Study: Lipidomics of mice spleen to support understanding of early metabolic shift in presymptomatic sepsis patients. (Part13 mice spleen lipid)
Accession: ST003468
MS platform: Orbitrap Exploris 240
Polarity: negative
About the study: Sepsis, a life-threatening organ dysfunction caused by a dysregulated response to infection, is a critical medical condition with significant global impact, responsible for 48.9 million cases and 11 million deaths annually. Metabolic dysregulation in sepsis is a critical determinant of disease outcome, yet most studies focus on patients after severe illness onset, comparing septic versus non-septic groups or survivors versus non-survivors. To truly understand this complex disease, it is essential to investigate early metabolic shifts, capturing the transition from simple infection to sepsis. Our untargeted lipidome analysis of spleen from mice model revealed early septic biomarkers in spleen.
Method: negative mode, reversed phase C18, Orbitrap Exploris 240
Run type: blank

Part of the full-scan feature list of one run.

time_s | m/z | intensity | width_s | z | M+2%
1268 | 468.836 | 2.6e4 | 9 | - | -
1268 | 844.741 | 2.4e4 | 4 | - | -
1268 | 317.917 | 2.3e4 | 5 | - | -
1269 | 660.824 | 5.9e4 | 13 | - | -
1269 | 718.792 | 5.5e4 | 9 | - | -
1269 | 566.840 | 5.4e4 | 7 | - | -
1269 | 916.740 | 4.8e4 | 10 | - | -
1269 | 634.826 | 4.7e4 | 13 | - | -
1269 | 430.866 | 4.0e4 | 14 | - | -
1269 | 395.908 | 3.6e4 | 9 | - | -
1269 | 506.863 | 3.1e4 | 3 | - | -
1269 | 693.791 | 2.8e4 | 7 | - | -
1269 | 469.870 | 2.7e4 | 11 | - | -
1269 | 786.780 | 5.8e4 | 8 | - | -
1269 | 498.853 | 4.3e4 | 7 | - | -
1269 | 203.941 | 3.2e4 | 13 | - | -
1270 | 631.820 | 4.0e4 | 11 | - | -
1270 | 870.741 | 2.8e4 | 8 | - | -
1270 | 575.803 | 2.4e4 | 5 | - | -
1270 | 812.772 | 2.4e4 | 7 | - | -
1270 | 224.880 | 2.1e4 | 7 | - | -
1271 | 381.859 | 2.6e4 | 20 | - | -
1271 | 623.858 | 2.3e4 | 17 | - | -
1271 | 820.800 | 2.2e4 | 7 | - | -
1272 | 240.871 | 3.5e4 | 5 | - | -
1272 | 614.792 | 3.2e4 | 8 | - | -
1272 | 247.983 | 2.6e4 | 7 | - | -
1272 | 932.713 | 2.4e4 | 7 | - | -
1272 | 563.833 | 2.3e4 | 8 | - | -
1272 | 328.904 | 2.2e4 | 4 | - | -
1272 | 427.858 | 3.0e4 | 14 | - | -
1272 | 598.793 | 2.9e4 | 8 | - | -
1272 | 300.902 | 2.8e4 | 23 | - | -
1272 | 219.879 | 2.7e4 | 13 | - | -
1273 | 238.875 | 5.1e4 | 7 | - | -
1273 | 497.864 | 4.7e4 | 17 | - | -
1273 | 222.878 | 4.7e4 | 13 | - | -
1273 | 233.915 | 4.5e4 | 5 | - | -
1273 | 223.886 | 4.5e4 | 6 | - | -
1273 | 473.851 | 4.1e4 | 38 | - | -
1273 | 262.955 | 3.8e4 | 6 | - | -
1273 | 213.873 | 3.6e4 | 14 | - | -
1273 | 220.877 | 3.1e4 | 13 | - | -
1273 | 541.839 | 2.7e4 | 14 | - | -
1273 | 640.782 | 2.3e4 | 7 | - | -
1273 | 359.973 | 2.2e4 | 3 | - | -
1274 | 429.877 | 4.0e4 | 6 | - | -
1274 | 572.792 | 2.8e4 | 7 | - | -
1274 | 377.857 | 2.7e4 | 9 | - | -
1274 | 222.028 | 2.3e4 | 9 | - | -
1274 | 625.803 | 3.4e4 | 18 | - | -
1274 | 848.749 | 3.3e4 | 19 | - | -
1274 | 609.825 | 2.6e4 | 6 | - | -
1275 | 323.997 | 5.0e4 | 7 | - | -
1275 | 550.798 | 4.3e4 | 5 | - | -
1275 | 686.773 | 3.7e4 | 9 | - | -
1275 | 254.924 | 3.6e4 | 15 | - | -
1275 | 293.884 | 3.1e4 | 9 | - | -
1275 | 315.965 | 2.8e4 | 5 | - | -
1275 | 275.906 | 2.6e4 | 11 | - | -
1276 | 764.784 | 4.0e4 | 10 | - | -
1276 | 832.770 | 3.4e4 | 17 | - | -
1276 | 628.809 | 5.1e4 | 20 | - | -
1276 | 780.763 | 3.9e4 | 19 | - | -
1276 | 458.861 | 3.4e4 | 20 | - | -
1276 | 334.939 | 2.9e4 | 32 | - | -
1276 | 587.835 | 2.7e4 | 3 | - | -
1276 | 796.739 | 2.6e4 | 13 | - | -
1276 | 544.841 | 2.5e4 | 12 | - | -
1276 | 289.949 | 2.5e4 | 23 | - | -
1276 | 526.848 | 2.5e4 | 10 | - | -
1276 | 317.917 | 2.4e4 | 4 | - | -
1277 | 524.850 | 5.1e4 | 30 | - | -
1277 | 696.798 | 4.5e4 | 12 | - | -
1277 | 666.781 | 3.4e4 | 5 | - | -
1277 | 790.783 | 3.2e4 | 12 | - | -
1277 | 425.913 | 3.0e4 | 15 | - | -
1277 | 504.804 | 3.0e4 | 11 | - | -
1277 | 487.883 | 2.5e4 | 24 | - | -
1277 | 537.857 | 2.3e4 | 11 | - | -
1278 | 200.940 | 3.4e4 | 16 | - | -
1278 | 910.723 | 3.3e4 | 11 | - | -
1278 | 702.752 | 2.2e4 | 13 | - | -
1278 | 250.145 | 2.1e4 | 7 | - | -
1278 | 441.892 | 3.7e4 | 22 | - | -
1278 | 220.814 | 2.5e4 | 8 | - | -
1278 | 555.871 | 2.2e4 | 9 | - | -
1279 | 904.766 | 2.6e4 | 16 | - | -
1279 | 402.916 | 2.6e4 | 15 | - | -
1279 | 718.732 | 2.6e4 | 7 | - | -
1280 | 582.820 | 5.7e4 | 17 | - | -
1280 | 359.973 | 3.2e4 | 5 | - | -
1280 | 520.789 | 2.8e4 | 7 | - | -
1280 | 530.806 | 2.5e4 | 9 | - | -
1280 | 401.882 | 2.4e4 | 11 | - | -
1280 | 444.881 | 2.4e4 | 3 | - | -
1280 | 254.856 | 2.4e4 | 9 | - | -
1280 | 436.816 | 2.3e4 | 6 | - | -
1280 | 212.882 | 2.2e4 | 6 | - | -
1280 | 712.777 | 5.4e4 | 17 | - | -
1280 | 243.947 | 2.5e4 | 14 | - | -
1280 | 858.708 | 2.4e4 | 7 | - | -
1280 | 304.926 | 2.3e4 | 3 | - | -
1280 | 639.838 | 2.2e4 | 9 | - | -
1281 | 660.764 | 3.5e4 | 34 | - | -
1281 | 603.810 | 3.4e4 | 15 | - | -
1281 | 898.748 | 2.8e4 | 5 | - | -
1281 | 262.930 | 2.5e4 | 12 | - | -
1281 | 327.921 | 2.1e4 | 5 | - | -
1282 | 826.754 | 3.0e4 | 16 | - | -
1282 | 344.864 | 2.6e4 | 19 | - | -
1282 | 680.755 | 4.4e4 | 4 | - | -
1282 | 687.774 | 4.0e4 | 11 | - | -
1282 | 235.827 | 4.0e4 | 8 | - | -
1282 | 752.751 | 3.3e4 | 15 | - | -
1282 | 836.718 | 2.8e4 | 7 | - | -
1282 | 324.882 | 2.4e4 | 12 | - | -
1282 | 280.825 | 2.2e4 | 4 | - | -
1282 | 562.818 | 2.1e4 | 7 | - | -
1283 | 460.875 | 3.8e4 | 4 | - | -
1283 | 722.795 | 3.6e4 | 26 | - | -
1283 | 758.768 | 3.6e4 | 39 | - | -
1283 | 371.840 | 3.2e4 | 5 | - | -
1283 | 728.752 | 3.1e4 | 27 | - | -
1283 | 528.863 | 3.0e4 | 7 | - | -
1283 | 267.848 | 2.8e4 | 16 | - | -
1284 | 842.734 | 4.4e4 | 30 | - | -
1284 | 351.941 | 3.0e4 | 15 | - | -
1284 | 656.806 | 2.9e4 | 9 | - | -
1284 | 774.746 | 5.2e4 | 27 | - | -
1284 | 571.851 | 3.1e4 | 35 | - | -
1284 | 852.693 | 2.7e4 | 5 | - | -
1284 | 316.827 | 2.1e4 | 5 | - | -
1285 | 280.905 | 3.8e4 | 12 | - | -
1285 | 814.724 | 2.4e4 | 6 | - | -
1286 | 634.764 | 3.4e4 | 15 | - | -
1286 | 203.845 | 3.3e4 | 16 | - | -
1286 | 315.965 | 3.2e4 | 7 | - | -
1286 | 478.817 | 2.8e4 | 6 | - | -
1286 | 631.816 | 2.3e4 | 12 | - | -
1286 | 531.841 | 5.2e4 | 4 | - | -
1286 | 972.691 | 5.1e4 | 6 | - | -
1286 | 746.798 | 4.3e4 | 7 | - | -
1286 | 492.108 | 4.0e4 | 3 | - | -
1286 | 780.704 | 3.9e4 | 15 | - | -
1286 | 495.844 | 3.4e4 | 24 | - | -
1286 | 494.107 | 3.1e4 | 11 | - | -
1287 | 394.831 | 2.3e4 | 4 | - | -
1288 | 294.894 | 3.2e4 | 23 | - | -
1288 | 334.915 | 2.5e4 | 7 | - | -
1288 | 373.904 | 2.5e4 | 17 | - | -
1289 | 566.775 | 3.7e4 | 13 | - | -
1289 | 749.745 | 3.5e4 | 30 | - | -
1289 | 452.802 | 3.3e4 | 13 | - | -
1289 | 210.884 | 2.9e4 | 13 | - | -
1289 | 291.884 | 2.8e4 | 12 | - | -
1289 | 555.872 | 2.6e4 | 7 | - | -
1289 | 436.817 | 2.6e4 | 5 | - | -
1289 | 333.895 | 2.4e4 | 9 | - | -
1290 | 283.856 | 3.7e4 | 14 | - | -
1290 | 246.965 | 2.9e4 | 8 | - | -
1290 | 233.930 | 2.4e4 | 3 | - | -
1290 | 635.760 | 2.2e4 | 10 | - | -
1290 | 898.690 | 3.3e4 | 20 | - | -
1290 | 462.818 | 3.3e4 | 33 | - | -
1290 | 752.815 | 2.6e4 | 4 | - | -
1291 | 310.905 | 3.2e4 | 42 | - | -
1291 | 764.722 | 3.0e4 | 12 | - | -
1291 | 273.918 | 2.3e4 | 5 | - | -
1292 | 238.875 | 2.3e4 | 8 | - | -
1292 | 446.785 | 2.2e4 | 4 | - | -
1293 | 892.731 | 2.6e4 | 11 | - | -
1293 | 569.785 | 2.2e4 | 10 | - | -
1294 | 385.892 | 2.6e4 | 7 | - | -
1294 | 512.166 | 3.2e4 | 5 | - | -
1295 | 509.819 | 2.3e4 | 6 | - | -
1296 | 718.777 | 2.7e4 | 7 | - | -
1296 | 568.824 | 2.7e4 | 5 | - | -
1296 | 264.874 | 2.3e4 | 18 | - | -
1296 | 617.841 | 2.5e4 | 13 | - | -
1296 | 309.174 | 2.3e4 | 22 | - | -
1297 | 644.730 | 3.2e4 | 13 | - | -
1297 | 654.746 | 2.3e4 | 7 | - | -
1298 | 371.840 | 3.1e4 | 5 | - | -
1298 | 300.003 | 2.5e4 | 11 | - | -
1298 | 248.960 | 2.3e4 | 9 | - | -
1298 | 528.863 | 2.3e4 | 20 | - | -
1299 | 212.882 | 2.1e4 | 14 | - | -
1300 | 780.702 | 2.8e4 | 4 | - | -
1300 | 208.937 | 2.2e4 | 6 | - | -
1300 | 218.817 | 3.2e4 | 22 | - | -
1300 | 291.200 | 2.3e4 | 3 | - | -
1301 | 206.942 | 2.9e4 | 3 | - | -
1301 | 244.849 | 2.1e4 | 16 | - | -
1302 | 324.943 | 2.4e4 | 9 | - | -
1302 | 280.825 | 2.3e4 | 6 | - | -
1302 | 298.156 | 2.1e4 | 6 | - | -
1303 | 293.884 | 5.1e4 | 2 | - | -
1303 | 323.997 | 4.6e4 | 5 | - | -
1303 | 359.973 | 3.6e4 | 18 | - | -
1303 | 429.877 | 3.3e4 | 11 | - | -
1303 | 254.924 | 2.5e4 | 4 | - | -
1303 | 371.840 | 2.5e4 | 16 | - | -
1303 | 213.873 | 2.4e4 | 11 | - | -
1303 | 273.918 | 2.7e4 | 14 | - | -
1304 | 238.945 | 2.5e4 | 9 | - | -
1305 | 700.744 | 3.1e4 | 18 | - | -
1305 | 820.740 | 3.0e4 | 10 | - | -
1305 | 446.785 | 2.7e4 | 6 | - | -
1305 | 635.760 | 2.5e4 | 13 | - | -
1306 | 247.840 | 2.4e4 | 13 | - | -
1307 | 254.856 | 2.9e4 | 31 | - | -
1308 | 681.757 | 3.5e4 | 11 | - | -
1308 | 790.721 | 2.8e4 | 4 | - | -
1309 | 696.735 | 3.0e4 | 18 | - | -
1309 | 392.888 | 2.3e4 | 7 | - | -
1309 | 324.942 | 2.2e4 | 6 | - | -
1309 | 275.824 | 2.6e4 | 8 | - | -
1309 | 280.825 | 2.4e4 | 9 | - | -
1309 | 594.777 | 2.2e4 | 9 | - | -
1310 | 764.722 | 2.8e4 | 11 | - | -
1311 | 832.705 | 2.2e4 | 8 | - | -
1311 | 892.732 | 2.1e4 | 7 | - | -
1313 | 700.743 | 3.3e4 | 5 | - | -
1313 | 389.891 | 2.7e4 | 38 | - | -
1313 | 300.902 | 2.4e4 | 4 | - | -
1313 | 446.905 | 2.3e4 | 5 | - | -
1313 | 531.841 | 2.4e4 | 5 | - | -
1315 | 505.802 | 2.8e4 | 5 | - | -
1315 | 202.073 | 2.2e4 | 5 | - | -
